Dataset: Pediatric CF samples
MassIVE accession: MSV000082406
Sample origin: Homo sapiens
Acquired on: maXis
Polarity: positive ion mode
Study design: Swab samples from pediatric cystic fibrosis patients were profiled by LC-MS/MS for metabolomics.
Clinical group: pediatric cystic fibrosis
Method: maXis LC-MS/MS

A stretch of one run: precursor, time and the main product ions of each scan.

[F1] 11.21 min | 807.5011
mass/charge, I(rel)
307.2621, 90
323.2573, 60
337.1038, 324
338.1062, 86
381.2600, 41
382.2622, 27
493.3847, 1000
494.3869, 315
495.3934, 29
805.6533, 39

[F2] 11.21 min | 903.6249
mass/charge, I(rel)
87.0431, 163
117.0894, 453
159.1413, 331
175.1326, 193
186.1200, 181
215.1455, 317
233.1732, 208
244.1624, 254
302.1965, 179
389.2572, 205
447.2996, 327
505.3333, 198
621.4166, 151
679.4570, 252
737.5173, 183
899.6576, 157
900.1541, 530
900.6498, 748
901.1475, 288
901.6777, 389
901.7513, 155
903.6303, 1000

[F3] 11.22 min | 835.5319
mass/charge, I(rel)
203.1036, 24
218.9202, 26
227.1989, 23
233.1706, 35
295.1158, 25
311.2895, 34
365.1322, 690
366.1387, 176
381.2641, 43
493.3850, 1000
494.3865, 315
495.3916, 74
549.4375, 62
550.4318, 24
551.8857, 25
679.4557, 35
766.4686, 25
766.5902, 28
795.5536, 39
832.6143, 25
832.6938, 49
833.7015, 28

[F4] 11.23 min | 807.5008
mass/charge, I(rel)
307.2630, 28
337.1039, 360
338.1031, 58
381.2592, 61
493.3844, 1000
494.3881, 293
495.3927, 74

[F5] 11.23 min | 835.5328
mass/charge, I(rel)
133.0856, 25
365.1350, 812
366.1375, 113
367.1497, 27
381.2543, 20
493.3128, 26
493.3840, 1000
494.3873, 372
495.3916, 66
653.5889, 25
764.5586, 27
832.6770, 26
833.6951, 27

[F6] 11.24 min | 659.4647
mass/charge, I(rel)
95.0862, 31
105.0688, 37
119.0838, 35
162.0445, 41
177.1075, 34
197.1301, 35
231.1604, 36
237.2198, 31
247.0793, 40
247.2275, 40
251.2476, 43
295.2760, 40
311.2916, 220
312.3026, 33
377.3202, 34
384.0097, 37
403.2372, 103
495.1508, 33
533.4014, 40
657.4364, 74
657.5040, 134
659.4662, 1000

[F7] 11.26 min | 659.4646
mass/charge, I(rel)
101.0857, 30
123.0816, 29
177.1348, 36
216.9223, 40
233.0785, 111
248.2106, 32
271.1629, 33
272.0357, 28
301.2137, 54
311.2943, 174
312.2978, 80
319.2274, 34
340.1872, 36
382.3021, 30
385.1955, 42
386.1914, 34
414.3252, 33
521.3162, 36
528.2962, 36
656.5053, 69
657.5112, 85
659.4609, 1000

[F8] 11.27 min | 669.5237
mass/charge, I(rel)
93.0739, 75
151.1505, 75
155.1032, 73
209.1541, 71
227.1978, 160
228.1997, 94
239.1574, 111
317.2075, 125
323.2603, 173
325.2074, 103
326.2064, 128
333.2416, 73
358.1673, 78
365.1357, 395
366.1300, 115
387.2486, 202
413.2927, 133
487.3824, 103
666.4832, 82
666.5651, 119
667.5453, 151
669.5278, 1000

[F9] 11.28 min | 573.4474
mass/charge, I(rel)
104.0029, 66
107.0891, 65
113.0961, 66
143.0268, 87
157.1210, 70
164.0919, 95
227.2021, 119
233.0316, 71
260.1281, 75
261.1429, 314
273.1425, 78
275.1627, 115
304.1873, 76
311.2889, 164
317.2088, 582
321.2377, 86
337.1060, 176
338.1222, 75
365.1319, 164
411.3557, 124
570.4692, 92
573.4446, 1000

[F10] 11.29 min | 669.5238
mass/charge, I(rel)
121.0639, 54
135.0827, 50
226.9552, 112
228.2113, 57
261.1009, 57
291.1163, 57
308.2592, 52
323.2614, 93
325.1979, 175
326.1994, 80
365.1344, 163
385.2257, 89
387.2415, 121
413.3257, 51
579.3735, 64
599.4543, 119
666.4669, 110
666.5322, 116
666.5901, 54
667.4962, 58
667.5555, 130
669.5234, 1000

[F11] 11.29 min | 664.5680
mass/charge, I(rel)
93.0698, 68
137.1310, 49
192.1841, 48
227.1663, 55
227.1993, 1000
228.2000, 211
260.2111, 52
281.1295, 44
301.2027, 68
302.1807, 43
311.2829, 48
317.2166, 55
325.1896, 65
337.1094, 45
339.1806, 79
344.1275, 49
365.1350, 198
385.2654, 49
595.4274, 69
660.4744, 54
661.4659, 55
664.5629, 82

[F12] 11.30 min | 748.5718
mass/charge, I(rel)
201.1311, 67
203.1641, 46
210.1483, 52
216.1301, 50
227.2012, 782
228.2042, 69
285.2194, 46
311.2912, 378
312.2943, 53
315.2904, 74
318.3134, 46
321.2373, 59
352.2277, 49
355.3238, 49
471.3565, 46
495.2501, 51
498.3009, 50
707.5551, 51
745.5793, 78
746.5240, 48
746.5945, 56
748.5629, 1000

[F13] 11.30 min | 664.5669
mass/charge, I(rel)
85.0633, 31
121.1010, 66
133.1028, 51
135.1175, 42
170.1126, 28
195.1516, 34
198.0533, 29
209.1463, 29
217.1090, 32
227.2017, 1000
228.2043, 138
277.2093, 32
311.2923, 124
312.2995, 30
343.2239, 44
365.1353, 102
383.2253, 37
385.2723, 54
411.2469, 37
661.4772, 85
661.5087, 67
662.4932, 33

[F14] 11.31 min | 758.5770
mass/charge, I(rel)
109.1016, 125
145.0972, 98
175.1452, 121
193.1672, 93
228.2060, 115
283.1861, 105
283.2553, 178
307.2621, 237
323.2581, 214
331.1656, 100
337.1078, 133
342.9072, 94
367.3540, 112
389.1637, 94
445.2281, 146
473.3362, 123
493.3921, 128
621.4413, 154
755.5591, 91
755.6314, 141
756.5771, 157
758.5856, 1000

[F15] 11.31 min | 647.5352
mass/charge, I(rel)
107.0676, 61
120.1131, 45
123.0827, 45
134.0902, 45
135.1228, 66
147.1194, 59
233.0787, 68
237.1944, 45
238.1135, 45
262.2574, 44
283.2596, 60
336.8682, 41
337.1041, 1000
338.1093, 50
363.2641, 149
364.2729, 57
389.2512, 46
403.2326, 41
467.2766, 51
644.5026, 77
645.4800, 132
645.5341, 62

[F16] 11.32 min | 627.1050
mass/charge, I(rel)
115.0760, 256
117.0919, 475
175.1306, 308
186.1235, 491
233.1730, 962
291.2205, 315
307.2600, 451
309.2758, 261
323.2576, 415
389.2500, 761
409.2673, 285
438.2850, 323
438.7896, 317
445.2767, 248
447.2925, 734
467.3025, 248
503.3172, 320
505.3376, 595
563.3784, 468
621.4169, 420
622.4140, 363
625.4921, 1000

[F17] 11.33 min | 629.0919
mass/charge, I(rel)
117.0908, 388
175.1309, 617
186.1241, 543
197.1135, 308
233.1743, 384
307.2597, 727
309.2827, 574
313.1928, 278
323.2571, 362
380.2426, 280
389.2461, 562
409.2591, 314
429.2863, 316
447.2901, 752
467.3135, 408
496.3277, 308
505.3330, 622
563.3790, 480
621.4183, 482
625.4941, 375
626.4982, 467
629.0979, 1000

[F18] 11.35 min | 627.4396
mass/charge, I(rel)
115.0748, 197
117.0914, 481
157.1212, 321
175.1309, 396
186.1243, 237
233.1735, 372
244.1719, 116
307.2608, 200
323.2554, 309
331.2034, 145
380.2448, 124
389.2560, 205
409.7635, 129
438.2831, 128
447.2937, 460
467.3081, 178
503.3139, 120
505.3339, 522
506.3407, 136
563.3754, 424
621.4206, 469
625.4926, 1000

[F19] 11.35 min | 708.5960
mass/charge, I(rel)
133.0844, 20
183.2124, 26
207.1308, 22
227.1998, 1000
228.2000, 209
255.2285, 23
311.2904, 74
312.2990, 37
365.1345, 331
366.1355, 48
708.5997, 92

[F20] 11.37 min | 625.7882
mass/charge, I(rel)
115.0737, 267
117.0905, 682
157.1217, 594
175.1320, 744
186.1214, 299
215.1456, 250
233.1752, 419
244.1680, 217
273.1852, 360
291.2175, 403
323.2558, 232
351.2199, 202
371.2366, 247
389.2476, 423
390.2565, 257
409.2651, 363
438.2882, 309
447.2921, 818
505.3334, 480
563.3740, 1000
621.4163, 599
622.4246, 264

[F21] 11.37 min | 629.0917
mass/charge, I(rel)
117.0924, 161
175.1306, 265
186.1249, 248
233.1730, 137
302.2071, 126
307.2599, 152
331.2112, 196
351.2215, 164
371.2445, 149
389.2482, 464
409.2655, 205
438.2884, 244
447.2906, 511
496.3355, 142
505.3298, 388
563.3735, 243
564.3789, 149
621.4157, 419
625.5013, 233
626.4987, 165
627.4841, 133
629.0923, 1000

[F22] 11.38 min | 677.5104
mass/charge, I(rel)
105.0733, 21
149.1305, 20
150.1320, 30
161.1283, 39
209.1150, 31
245.2220, 27
279.1523, 21
307.2623, 87
308.2617, 43
324.2672, 21
337.1015, 385
338.1091, 115
341.2047, 24
365.1336, 1000
366.1355, 129
392.2628, 25
397.2613, 25
435.2797, 48
590.4637, 36
674.5045, 30
675.5205, 56
677.5090, 270

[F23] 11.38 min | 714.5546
mass/charge, I(rel)
99.0743, 49
105.0693, 56
107.0813, 50
147.1009, 54
157.1220, 68
191.1806, 49
227.2001, 66
228.2048, 88
265.2743, 64
277.2289, 62
307.2635, 120
323.2580, 117
324.2805, 54
337.0966, 50
341.2235, 54
401.2186, 85
710.5826, 49
711.5522, 64
711.5961, 98
712.5010, 72
712.6062, 53
714.5554, 1000

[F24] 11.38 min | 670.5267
mass/charge, I(rel)
133.0973, 66
164.1471, 76
183.1322, 73
207.1368, 63
227.1959, 59
307.2627, 178
308.2593, 157
323.2559, 135
324.2571, 70
325.1970, 103
365.1368, 190
367.3499, 77
383.2272, 73
387.2502, 269
388.2468, 91
389.2385, 83
395.2928, 95
413.2944, 65
435.3491, 58
667.4680, 94
668.5457, 82
670.5342, 1000

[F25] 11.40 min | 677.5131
mass/charge, I(rel)
151.0759, 20
251.1252, 23
307.2568, 82
308.2603, 30
337.1040, 344
338.1042, 71
351.2276, 34
361.2317, 37
365.1343, 1000
366.1349, 268
377.3194, 42
397.2750, 51
438.2837, 25
553.8566, 20
674.5317, 22
675.5089, 32
677.5121, 173

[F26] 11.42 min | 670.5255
mass/charge, I(rel)
159.1159, 65
173.1291, 51
201.1665, 42
227.2011, 56
246.1488, 49
267.1687, 43
307.2637, 52
323.1894, 50
323.2493, 113
324.2571, 78
325.1971, 66
365.1334, 185
383.2211, 67
387.2433, 172
388.2485, 45
474.2990, 48
486.4078, 43
628.7686, 62
635.5298, 59
667.5868, 51
668.5279, 76
670.5250, 1000

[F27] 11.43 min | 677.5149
mass/charge, I(rel)
307.2617, 48
337.1045, 363
338.1082, 35
351.2255, 21
365.1344, 1000
366.1370, 172
391.2403, 21
399.3054, 22
435.2820, 21
675.5345, 24
677.5161, 177

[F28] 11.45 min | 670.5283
mass/charge, I(rel)
106.0941, 35
106.9576, 40
209.1501, 60
228.2104, 44
275.1627, 35
307.2603, 60
309.2860, 60
323.1994, 52
323.2511, 94
325.2099, 197
329.1989, 33
343.2282, 71
365.1361, 94
383.2159, 63
387.2473, 101
399.2581, 35
446.3158, 34
599.4595, 65
667.5024, 44
667.5760, 38
668.5767, 46
670.5290, 1000

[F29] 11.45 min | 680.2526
mass/charge, I(rel)
149.1395, 21
243.0976, 26
298.2806, 22
337.1028, 502
338.1068, 82
339.1058, 29
365.1345, 1000
366.1376, 197
367.1373, 27
677.5206, 84
678.5290, 43

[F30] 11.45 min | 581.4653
mass/charge, I(rel)
91.0551, 89
96.0902, 89
107.0864, 73
109.1031, 100
137.0925, 95
189.1608, 123
197.1584, 87
231.1831, 74
263.0027, 79
263.9587, 80
299.1607, 77
301.2150, 270
302.2180, 74
303.2313, 190
315.2319, 121
323.2533, 86
337.1020, 183
517.3574, 160
523.4152, 113
579.4544, 166
579.5220, 79
581.4711, 1000
